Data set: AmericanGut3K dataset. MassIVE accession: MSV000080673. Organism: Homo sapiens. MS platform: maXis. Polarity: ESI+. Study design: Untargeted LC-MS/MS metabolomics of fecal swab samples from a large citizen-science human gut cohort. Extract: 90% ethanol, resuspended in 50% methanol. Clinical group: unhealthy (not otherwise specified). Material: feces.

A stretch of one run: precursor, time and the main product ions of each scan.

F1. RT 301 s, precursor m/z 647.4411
big peaks [> 30 %]:
171.1360
mid-size peaks [10–30 %]:
629.4100 647.4400
small peaks [≤ 10 %]:
89.0571 133.0836 172.1397 177.1096 215.1628 630.4148

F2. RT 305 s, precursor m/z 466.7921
big peaks [> 30 %]:
171.1358
mid-size peaks [10–30 %]:
89.0574 127.1069 172.1384 409.1682 411.2486 464.3013 465.2847
small peaks [≤ 10 %]:
147.1143 179.1170 277.0029 373.2762 407.2043 414.1625

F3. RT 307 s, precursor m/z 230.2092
big peaks [> 30 %]:
230.2091
mid-size peaks [10–30 %]:
202.2153 212.2006
small peaks [≤ 10 %]:
107.0559 165.0855 193.1512

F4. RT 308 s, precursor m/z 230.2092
big peaks [> 30 %]:
230.2103
mid-size peaks [10–30 %]:
85.0689 179.1197 193.0906 202.2134
small peaks [≤ 10 %]:
151.1457 186.9280 203.2210 219.1336

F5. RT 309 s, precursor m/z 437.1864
big peaks [> 30 %]:
437.1908
mid-size peaks [10–30 %]:
392.1485 412.1263
small peaks [≤ 10 %]:
87.0413 147.1143 277.0056 357.1484 390.4149 391.1494 405.1600 409.1581 409.8631 425.1650 432.1436

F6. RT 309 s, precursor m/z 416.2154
big peaks [> 30 %]:
119.0833
mid-size peaks [10–30 %]:
135.0778
small peaks [≤ 10 %]:
85.0253 91.0537 120.0884 136.0778 222.1659 277.0087 281.1342 281.1720 373.2698 380.3782 391.1510 414.1735

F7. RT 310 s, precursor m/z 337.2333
big peaks [> 30 %]:
337.2360
mid-size peaks [10–30 %]:
215.0815 335.1566
small peaks [≤ 10 %]:
81.0673 109.0612 165.0886 172.9493 194.8941 199.1087 225.0198 259.2610 286.1482 299.1668 335.2032

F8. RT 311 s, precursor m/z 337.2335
big peaks [> 30 %]:
335.1618 337.2317
mid-size peaks [10–30 %]:
160.1233 192.1137 261.1524 335.2125
small peaks [≤ 10 %]:
84.9579 153.1285 175.0788 265.1362 278.1505 312.2166 316.7574 317.1713

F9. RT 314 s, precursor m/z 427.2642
big peaks [> 30 %]:
285.2410 286.2455
mid-size peaks [10–30 %]:
357.1472 365.2102
small peaks [≤ 10 %]:
155.0111 158.1092 187.0927 216.0594 229.0768 254.2467 371.1617 408.2386 425.2501 427.2654

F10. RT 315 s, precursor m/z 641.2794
big peaks [> 30 %]:
641.2833
mid-size peaks [10–30 %]:
129.0658 199.1474 323.2563 521.2349 582.2637 639.3029
small peaks [≤ 10 %]:
131.0799 259.1716 280.1313 461.2261 579.2606 581.2529 639.3444

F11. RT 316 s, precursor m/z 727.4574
big peaks [> 30 %]:
415.2795
mid-size peaks [10–30 %]:
337.2358 357.2727 416.2847 433.2957 434.2928
small peaks [≤ 10 %]:
297.2389 335.1670 358.2819 359.2910 411.1889 449.2541 708.3835 725.3287

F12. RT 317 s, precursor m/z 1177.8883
big peaks [> 30 %]:
357.2772 785.5943
mid-size peaks [10–30 %]:
358.2809 375.2891 786.5971
small peaks [≤ 10 %]:
195.1368 247.1674 275.1992 339.2669 359.2841 376.2927 393.2999 787.5988

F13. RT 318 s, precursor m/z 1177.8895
big peaks [> 30 %]:
357.2777 785.5936
mid-size peaks [10–30 %]:
358.2806 375.2856 786.5967
small peaks [≤ 10 %]:
189.1642 243.2102 261.1842 339.2713 359.2820 376.2954 767.5856 787.6018

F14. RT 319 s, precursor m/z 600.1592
big peaks [> 30 %]:
266.0724 292.0890 294.0642 410.1339 456.1252 600.1616
mid-size peaks [10–30 %]:
278.0697 279.0714 299.2530 357.2846 411.1325 412.1358 454.1197 598.2964

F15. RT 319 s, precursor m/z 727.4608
big peaks [> 30 %]:
415.2793
mid-size peaks [10–30 %]:
323.2572 339.2557 416.2841 433.2913 725.3424
small peaks [≤ 10 %]:
335.1630 335.2167 336.1721 357.2757 358.2794 417.2854 434.2915 665.3327

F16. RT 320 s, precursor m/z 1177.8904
big peaks [> 30 %]:
357.2775 785.5939
mid-size peaks [10–30 %]:
358.2808 375.2885 786.5975
small peaks [≤ 10 %]:
215.1783 339.2667 359.2836 376.2899 787.6018

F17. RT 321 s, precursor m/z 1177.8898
big peaks [> 30 %]:
357.2780 785.5946
mid-size peaks [10–30 %]:
358.2812 375.2885 786.5984
small peaks [≤ 10 %]:
215.1783 339.2675 359.2845 376.2914 787.6011

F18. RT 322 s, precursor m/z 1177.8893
big peaks [> 30 %]:
357.2776 785.5941
mid-size peaks [10–30 %]:
358.2812 375.2881 786.5964
small peaks [≤ 10 %]:
215.1782 339.2672 359.2854 376.2908 787.6003

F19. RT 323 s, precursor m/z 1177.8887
big peaks [> 30 %]:
357.2776 785.5942
mid-size peaks [10–30 %]:
358.2807 375.2888 786.5975
small peaks [≤ 10 %]:
339.2668 359.2837 376.2922 767.5817 787.6024

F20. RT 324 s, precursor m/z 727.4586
big peaks [> 30 %]:
415.2822
mid-size peaks [10–30 %]:
413.2666 416.2859 433.2918
small peaks [≤ 10 %]:
337.1007 357.2795 358.2778 414.2714 417.2888 434.2983 607.2711 724.4291 725.3435 727.4578

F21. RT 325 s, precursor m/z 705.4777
big peaks [> 30 %]:
357.2770
mid-size peaks [10–30 %]:
355.2642 358.2806 373.2722
small peaks [≤ 10 %]:
135.1141 147.1152 161.1299 189.1608 195.1356 215.1764 247.1658 337.2550 339.2679 375.2888

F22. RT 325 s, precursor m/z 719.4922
big peaks [> 30 %]:
357.2769 358.2816
mid-size peaks [10–30 %]:
373.2724
small peaks [≤ 10 %]:
171.1152 209.1514 215.1780 243.2158 339.2624 340.2679 355.2620 359.2860 375.2909 410.3242 645.3169

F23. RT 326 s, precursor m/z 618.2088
big peaks [> 30 %]:
163.0728 278.0710 292.0869 454.1495 540.0073 600.1984 601.1960
mid-size peaks [10–30 %]:
279.0799 294.0902 455.1566 456.1498 477.9870 602.1940 618.2008

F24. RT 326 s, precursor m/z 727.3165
big peaks [> 30 %]:
415.2828 727.3209
mid-size peaks [10–30 %]:
413.2700 414.2675 416.2808 433.2878 667.2971 725.3396
small peaks [≤ 10 %]:
225.1656 285.1837 358.2817 668.2969 699.1398 703.3150

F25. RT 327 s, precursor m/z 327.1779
big peaks [> 30 %]:
327.1763
mid-size peaks [10–30 %]:
91.0514 131.0842 132.0856 145.1025 311.2018 325.1639 325.1952
small peaks [≤ 10 %]:
77.0131 121.0620 129.0609 136.9284 151.1469 181.0806

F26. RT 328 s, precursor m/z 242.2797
big peaks [> 30 %]:
242.2828
small peaks [≤ 10 %]:
85.1058 93.0701 159.0984 190.9543 200.2019 223.8720

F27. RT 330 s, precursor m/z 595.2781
big peaks [> 30 %]:
595.2764
mid-size peaks [10–30 %]:
227.1975 249.0966 279.2261 355.1926 415.2058 531.9766 535.2601
small peaks [≤ 10 %]:
307.2636 461.1794 537.2819 562.9137 584.3424 587.3094

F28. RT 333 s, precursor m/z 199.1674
big peaks [> 30 %]:
199.1674
small peaks [≤ 10 %]:
128.9498 138.9615 144.1374 159.9450

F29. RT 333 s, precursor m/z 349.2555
big peaks [> 30 %]:
199.1679
mid-size peaks [10–30 %]:
95.0832 151.1459 200.1712
small peaks [≤ 10 %]:
109.1008 135.0777 211.1672 212.1704 249.1500 271.1859 347.1559

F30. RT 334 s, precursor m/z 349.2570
big peaks [> 30 %]:
199.1672
mid-size peaks [10–30 %]:
151.1477 271.1888
small peaks [≤ 10 %]:
81.0661 95.0827 109.0984 200.1695 211.1704 347.1584
